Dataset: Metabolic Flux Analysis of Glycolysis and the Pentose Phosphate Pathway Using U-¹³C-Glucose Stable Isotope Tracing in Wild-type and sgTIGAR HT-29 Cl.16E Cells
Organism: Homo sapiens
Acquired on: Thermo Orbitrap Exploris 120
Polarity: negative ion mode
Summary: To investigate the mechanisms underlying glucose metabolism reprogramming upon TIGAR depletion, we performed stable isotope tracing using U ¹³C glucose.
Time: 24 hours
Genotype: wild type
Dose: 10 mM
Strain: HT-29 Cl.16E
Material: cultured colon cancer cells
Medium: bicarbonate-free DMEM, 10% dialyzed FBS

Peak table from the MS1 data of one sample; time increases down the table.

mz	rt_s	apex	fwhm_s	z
114.0197	281	7.9e5	2	-
171.0064	281	7.9e5	2	-
216.0238	281	6.8e5	3	-
655.2226	281	5.8e5	2	1
75.0088	281	3.4e5	4	-
95.0251	281	3.3e5	2	-
740.2357	281	3.1e5	2	1
174.0164	281	2.9e5	4	-
388.1490	281	2.9e5	2	-
155.0462	281	2.7e5	5	-
322.1012	281	2.6e5	2	-
819.2287	281	2.5e5	3	1
257.0431	281	2.4e5	3	-
253.1445	281	2.4e5	4	-
213.0493	281	2.4e5	2	-
243.0769	281	2.2e5	3	-
202.0788	282	1.5e6	3	1
203.0866	282	8.4e5	4	-
576.2294	282	6.3e5	2	1
78.9590	282	6.2e5	4	-
168.0432	282	6.0e5	2	-
737.2258	282	5.7e5	2	1
272.0864	282	4.4e5	2	1
658.2327	282	4.0e5	2	1
175.0724	282	3.2e5	2	-
285.0816	282	3.0e5	2	-
134.0361	282	2.9e5	4	-
251.0971	282	2.8e5	2	-
430.2218	282	2.6e5	3	1
281.1077	282	2.3e5	3	-
915.3348	282	2.0e5	2	-
106.0420	282	1.2e6	1	-
427.5891	282	7.6e5	4	2
72.0091	282	6.1e5	3	-
228.0643	282	5.3e5	2	-
246.0788	282	4.7e5	2	-
209.1547	282	4.0e5	5	1
84.0455	282	2.2e5	3	-
427.0874	282	6.7e5	4	-
184.0591	282	4.4e5	3	-
133.0143	282	2.0e5	5	-
247.0823	282	2.0e5	2	-
284.0968	282	1.1e6	2	1
258.0707	282	8.4e5	2	-
361.1381	282	6.3e5	2	-
259.0741	282	6.1e5	2	-
364.1482	282	4.6e5	2	1
261.0804	282	4.6e5	2	1
362.1415	282	3.8e5	2	-
424.5790	282	3.7e5	5	2
260.0774	282	2.8e5	2	-
281.0868	283	1.8e6	3	-
282.0901	283	1.4e6	2	1
190.0162	283	1.3e6	1	-
236.0767	283	5.8e5	2	-
248.0856	283	3.3e5	2	-
191.0196	283	3.3e5	2	-
96.9696	283	2.0e5	5	-
235.0733	283	1.9e6	2	-
192.0229	283	9.6e5	2	-
237.0800	283	6.7e5	2	-
458.1918	283	6.0e5	2	-
131.0463	283	1.3e6	1	-
186.0384	283	7.8e5	4	-
459.1952	283	3.7e5	2	1
461.2018	283	3.2e5	2	-
446.1514	283	2.0e5	2	-
189.0484	283	4.1e5	4	-
508.2186	283	2.0e5	3	-
190.0163	284	1.5e6	2	-
192.0230	284	1.1e6	2	-
191.0196	284	5.2e5	2	-
389.1258	284	3.3e5	6	-
416.1447	284	8.1e5	7	-
187.0417	284	4.9e5	4	-
146.9660	285	1.6e6	1	-
353.1492	285	2.8e5	4	-
194.9059	285	2.7e5	3	-
415.1461	285	4.8e5	3	-
90.0188	285	4.6e5	2	-
143.9914	285	3.3e5	2	-
430.1960	285	2.5e5	3	-
493.1917	286	3.4e5	4	-
478.1414	286	5.4e5	3	1
87.0087	286	1.1e6	1	-
180.0597	286	1.9e6	2	1
116.9286	287	5.5e5	2	-
308.0987	287	1.6e6	2	1
162.0488	287	4.8e5	1	-
162.0683	287	4.5e5	2	-
318.1323	287	3.5e5	2	-
177.0693	287	2.3e5	2	-
172.0219	287	2.3e5	3	-
123.0484	287	2.0e5	2	-
90.0188	287	1.3e6	2	-
311.1088	287	9.1e5	2	1
91.0505	287	8.7e5	2	-
317.1290	287	7.9e5	2	-
165.0404	287	7.2e5	1	-
106.0420	287	6.7e5	2	-
286.1240	287	6.4e5	2	-
92.0345	287	5.0e5	5	-
404.1046	287	3.5e5	6	-
136.0517	287	2.4e5	3	-
200.0678	287	2.1e5	3	-
77.0155	287	2.0e5	3	-
170.0572	288	2.0e6	1	-
107.0454	288	1.8e6	2	-
359.1195	288	8.0e5	2	-
155.0656	288	7.5e5	2	-
185.0762	288	6.9e5	2	-
367.1053	288	6.3e5	2	1
125.0245	288	5.1e5	2	-
101.0244	288	3.8e5	2	-
427.0186	288	2.3e5	19	-
261.0834	288	2.2e5	2	-
118.0510	288	1.9e6	2	-
76.0315	288	9.0e5	2	-
117.0194	288	7.2e5	2	-
177.0405	288	6.5e5	2	1
159.0299	288	6.4e5	2	-
195.0510	288	6.0e5	2	-
85.0295	288	4.9e5	2	-
99.0087	288	4.5e5	3	-
672.9707	288	2.4e5	14	-
71.0138	288	2.4e5	2	-
129.0194	288	2.0e5	3	-
116.9286	288	8.7e5	1	-
202.0788	288	8.7e5	3	1
656.9967	288	5.2e5	14	1
633.0353	288	3.0e5	15	-
509.0218	288	2.5e5	19	-
97.0295	288	2.4e5	3	-
328.9843	288	2.4e5	19	-
821.0028	288	2.3e5	4	-
170.0573	288	1.8e6	2	-
105.0387	288	1.1e6	2	-
203.0866	288	5.2e5	3	-
551.0323	288	4.8e5	16	-
574.9936	288	4.3e5	19	1
492.9905	288	3.1e5	19	-
410.9873	289	5.5e5	19	1
469.0292	289	5.1e5	21	-
112.0517	289	4.7e5	8	-
278.9814	289	4.5e5	3	-
345.0155	289	3.0e5	20	-
738.9998	289	3.0e5	12	-
116.9286	290	9.6e5	17	-
143.9915	290	6.5e5	3	-
267.0487	290	4.1e5	3	-
134.8947	290	2.5e5	2	-
92.0345	290	4.1e5	2	-
114.0561	290	2.7e5	4	-
247.0320	291	2.5e5	2	-
116.0717	291	6.6e5	4	-
92.0345	292	3.7e5	2	-
116.9725	293	3.7e5	20	-
91.0505	293	7.6e5	6	-
146.9660	293	2.0e6	17	-
92.0345	293	3.9e5	4	-
201.0255	294	1.1e6	17	-
143.9915	296	7.6e5	7	-
119.9470	297	2.0e5	18	-
201.0255	298	1.1e6	5	-
102.0561	298	2.0e5	18	-
168.0246	299	4.8e5	1	-
286.0603	300	2.6e5	3	1
292.0804	300	1.4e6	3	1
168.0247	300	5.5e5	2	-
374.0834	300	2.5e5	3	-
314.0624	300	2.0e5	3	-
194.9059	301	8.8e5	12	-
143.9915	303	7.1e5	4	-
78.9590	303	2.1e5	11	-
103.0037	303	2.5e5	4	-
265.0331	304	3.4e5	4	-
134.8947	305	4.1e5	15	-
154.0622	305	1.2e6	4	-
152.9958	306	4.3e5	1	-
460.0578	306	4.1e5	4	1
201.0255	306	1.3e6	5	-
112.0517	306	5.1e5	12	-
114.0561	306	3.6e5	6	-
190.0736	306	3.0e5	2	-
118.0695	306	2.8e5	2	-
400.0366	306	2.7e5	4	1
378.0547	306	4.8e5	4	1
688.1242	307	1.0e6	2	1
454.0964	307	9.1e5	2	1
615.0924	307	5.6e5	2	1
92.0345	307	4.3e5	5	-
697.0955	307	3.3e5	3	1
467.0604	307	2.4e5	2	-
555.0714	307	2.1e5	2	-
852.1305	307	2.0e5	2	1
296.0517	307	1.9e6	3	1
152.9959	307	1.4e6	2	-
78.9589	307	1.0e6	3	-
533.0895	307	7.0e5	2	1
313.9738	307	4.2e5	2	-
